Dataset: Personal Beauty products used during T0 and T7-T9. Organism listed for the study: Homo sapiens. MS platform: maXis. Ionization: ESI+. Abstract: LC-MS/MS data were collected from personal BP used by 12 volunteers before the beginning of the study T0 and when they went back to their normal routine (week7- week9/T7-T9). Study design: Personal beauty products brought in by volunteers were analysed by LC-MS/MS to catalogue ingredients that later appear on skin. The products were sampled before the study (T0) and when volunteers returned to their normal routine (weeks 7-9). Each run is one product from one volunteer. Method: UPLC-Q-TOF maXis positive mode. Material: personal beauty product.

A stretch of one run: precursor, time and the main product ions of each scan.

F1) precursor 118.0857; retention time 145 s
<pre>
"105.519","1769"
"118.087","9999"
</pre>

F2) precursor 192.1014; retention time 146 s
<pre>
"87.044","7248"
"98.002","5126"
"98.071","4501"
"98.963","8622"
"116.002","5498"
"117.090","6876"
"136.080","3624"
"167.981","5375"
"169.971","4125"
"180.216","9999"
"182.167","5000"
</pre>

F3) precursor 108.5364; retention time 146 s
<pre>
"77.996","7143"
"86.968","7856"
"87.001","9999"
"90.944","7319"
</pre>

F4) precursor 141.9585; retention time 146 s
<pre>
"82.023","4444"
"95.086","5000"
"96.042","3443"
"97.028","8109"
"97.065","6331"
"102.031","9999"
"125.987","4887"
</pre>

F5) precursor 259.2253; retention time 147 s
<pre>
"153.170","1770"
"154.131","1150"
"157.082","4336"
"172.058","4868"
"183.174","6904"
"184.177","5839"
"189.127","9999"
"201.186","5927"
"201.227","7079"
"203.192","2920"
"219.188","5219"
"219.212","4160"
"220.200","4160"
"225.064","5488"
"225.166","4514"
"227.121","5043"
"237.069","4248"
"241.010","2744"
"241.207","4956"
"244.056","5400"
"249.129","3628"
</pre>

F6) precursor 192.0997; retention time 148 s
<pre>
"107.083","1483"
"118.928","494"
"149.971","1101"
"158.848","1573"
"167.969","1124"
"169.973","1169"
"170.960","719"
"170.991","1146"
"172.079","337"
"172.951","876"
"185.092","899"
"192.102","9999"
</pre>

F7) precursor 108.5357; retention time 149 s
<pre>
"79.857","4912"
"87.003","5790"
"89.504","4824"
"94.215","526"
"96.012","1490"
"98.510","9999"
</pre>

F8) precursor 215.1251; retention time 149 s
<pre>
"95.076","1907"
"97.972","1256"
"147.993","2464"
"151.071","2790"
"157.080","2047"
"172.952","2837"
"181.084","2279"
"182.784","604"
"184.177","2651"
"198.126","1860"
"199.135","2232"
"215.125","9999"
</pre>

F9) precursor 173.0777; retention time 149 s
<pre>
"76.076","5663"
"132.007","5244"
"134.838","1258"
"139.084","5102"
"145.069","2937"
"153.955","3008"
"155.139","6083"
"155.841","1609"
"157.024","2727"
"169.075","4406"
"170.054","4406"
"173.080","9999"
</pre>

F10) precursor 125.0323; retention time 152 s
<pre>
"124.086","9999"
"125.083","4580"
</pre>

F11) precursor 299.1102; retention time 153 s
<pre>
"85.100","2551"
"139.126","4133"
"189.122","2245"
"228.170","2245"
"239.241","1990"
"241.025","1071"
"241.077","2041"
"257.255","2092"
"275.151","2448"
"275.256","2500"
"283.175","2754"
"299.107","9999"
</pre>

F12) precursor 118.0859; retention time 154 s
<pre>
"117.888","1170"
"118.086","9999"
"118.270","1434"
</pre>

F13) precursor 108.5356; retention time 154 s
<pre>
"77.996","6528"
"86.006","9999"
"90.952","8056"
"95.124","2361"
</pre>

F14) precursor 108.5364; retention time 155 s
<pre>
"87.005","5439"
"95.219","961"
"97.523","3718"
"98.512","9999"
"98.818","1040"
"99.513","1681"
</pre>

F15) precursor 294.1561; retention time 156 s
<pre>
"107.069","5884"
"127.153","9182"
"157.051","9999"
"203.084","4591"
"210.959","6589"
"214.919","6236"
"233.918","7767"
"234.935","4000"
"241.041","4706"
"241.161","7648"
"257.160","4944"
"257.220","3414"
"264.994","7061"
"273.166","7414"
"275.257","3648"
</pre>

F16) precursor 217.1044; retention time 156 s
<pre>
"190.034","4531"
"191.055","3750"
"192.969","3750"
"194.935","4062"
"194.954","4843"
"199.143","5000"
"204.054","5546"
"207.053","4687"
"212.953","3125"
"217.105","9999"
</pre>

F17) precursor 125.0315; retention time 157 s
<pre>
"91.238","2063"
"92.525","6030"
"101.527","9999"
"109.541","4206"
</pre>

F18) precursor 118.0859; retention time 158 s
<pre>
"100.998","1966"
"118.086","9999"
</pre>

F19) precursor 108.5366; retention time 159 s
<pre>
"89.515","2430"
"96.010","2568"
"97.512","734"
"98.513","9999"
</pre>

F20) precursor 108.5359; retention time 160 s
<pre>
"89.505","2793"
"90.959","2489"
"96.011","4621"
"98.513","9999"
"98.666","2234"
"106.522","2539"
</pre>

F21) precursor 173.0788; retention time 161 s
<pre>
"89.056","4231"
"101.941","3154"
"132.006","4921"
"134.057","4306"
"149.946","1922"
"150.017","4846"
"154.074","3537"
"154.155","1692"
"155.082","4460"
"173.077","9999"
</pre>

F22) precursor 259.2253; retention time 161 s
<pre>
"95.084","3235"
"101.058","2763"
"125.103","3647"
"131.001","3176"
"171.116","2942"
"173.048","3530"
"183.175","9174"
"190.130","3235"
"201.187","9999"
"201.213","2470"
"202.184","3176"
"207.019","2293"
"216.065","3293"
"217.151","2293"
"218.069","2824"
"219.003","3471"
"219.050","3647"
"219.201","3235"
"220.194","2883"
"229.057","3706"
"237.078","3881"
"239.032","2942"
</pre>

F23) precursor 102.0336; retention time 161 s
<pre>
"79.015","2239"
"85.100","1045"
"86.025","4253"
"88.009","5746"
"88.024","4626"
"97.029","9999"
</pre>

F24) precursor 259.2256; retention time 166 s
<pre>
"110.106","5356"
"117.091","5434"
"123.079","3938"
"133.833","472"
"161.134","3542"
"173.046","4172"
"183.173","9999"
"189.128","4016"
"201.184","5986"
"202.187","7558"
"208.951","4724"
"216.048","472"
"241.198","5356"
"241.223","2993"
"242.221","2834"
"243.234","2912"
</pre>

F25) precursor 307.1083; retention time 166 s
<pre>
"117.091","1548"
"121.056","1119"
"127.038","1357"
"140.007","1095"
"151.037","1166"
"155.030","1500"
"168.892","1380"
"169.048","4689"
"170.046","2951"
"173.135","1618"
"200.061","1214"
"218.054","1214"
"220.069","9999"
"232.131","1618"
"237.063","1618"
"238.078","5595"
"244.958","1166"
"249.145","1142"
"287.107","1476"
"287.125","1357"
"289.098","2644"
"307.112","9618"
</pre>

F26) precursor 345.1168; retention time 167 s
<pre>
"142.130","2622"
"165.092","3332"
"183.040","2678"
"192.158","2350"
"214.266","1311"
"227.061","1968"
"229.217","1748"
"235.084","437"
"250.956","1913"
"257.141","3278"
"271.077","4917"
"275.151","2842"
"291.696","4809"
"293.161","3662"
"293.229","2788"
"294.211","2842"
"298.166","2678"
"299.131","2021"
"303.278","1529"
"304.294","1476"
"327.083","3662"
"345.113","9999"
</pre>

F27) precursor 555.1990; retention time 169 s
<pre>
"161.030","1700"
"171.027","1367"
"220.068","7367"
"238.077","2234"
"238.120","1700"
"239.082","1466"
"255.015","1533"
"271.093","1633"
"303.185","1533"
"307.112","9999"
"307.146","3332"
"308.119","4299"
"309.033","1833"
"313.215","1533"
"318.015","1700"
"328.851","1367"
"357.234","2167"
"399.094","2167"
"481.908","1400"
"491.090","1633"
"521.001","1766"
"541.533","2033"
</pre>

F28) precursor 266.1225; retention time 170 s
<pre>
"115.038","1661"
"115.990","724"
"129.016","1020"
"133.045","954"
"138.056","904"
"143.889","806"
"157.014","1069"
"157.049","9999"
"159.047","888"
"170.991","970"
"175.059","1891"
"176.058","888"
"185.044","937"
"191.063","740"
"203.057","2106"
"203.092","4868"
"203.125","1102"
"204.096","789"
"223.047","1102"
"249.099","1710"
"249.142","888"
"250.098","987"
</pre>

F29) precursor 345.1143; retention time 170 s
<pre>
"116.944","2802"
"117.067","3884"
"156.994","3693"
"157.079","3503"
"171.030","2802"
"174.025","3249"
"193.055","3249"
"211.083","4521"
"214.997","2802"
"232.085","3249"
"238.068","2802"
"239.057","3757"
"245.107","3183"
"258.143","2866"
"269.006","3056"
"271.090","3120"
"285.109","4267"
"287.188","3757"
"307.126","3693"
"311.013","3376"
"317.079","2866"
"345.112","9999"
</pre>

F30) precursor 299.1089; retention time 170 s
<pre>
"99.046","2719"
"125.032","1839"
"139.112","2040"
"181.023","1839"
"195.124","1839"
"213.043","3601"
"216.197","1920"
"219.083","1160"
"234.049","2280"
"239.235","1720"
"255.054","1680"
"257.245","2120"
"259.259","1400"
"263.256","2959"
"268.071","1280"
"274.825","1600"
"275.257","1760"
"277.054","2159"
"283.169","1479"
"283.216","1560"
"293.158","1839"
"299.107","9999"
</pre>
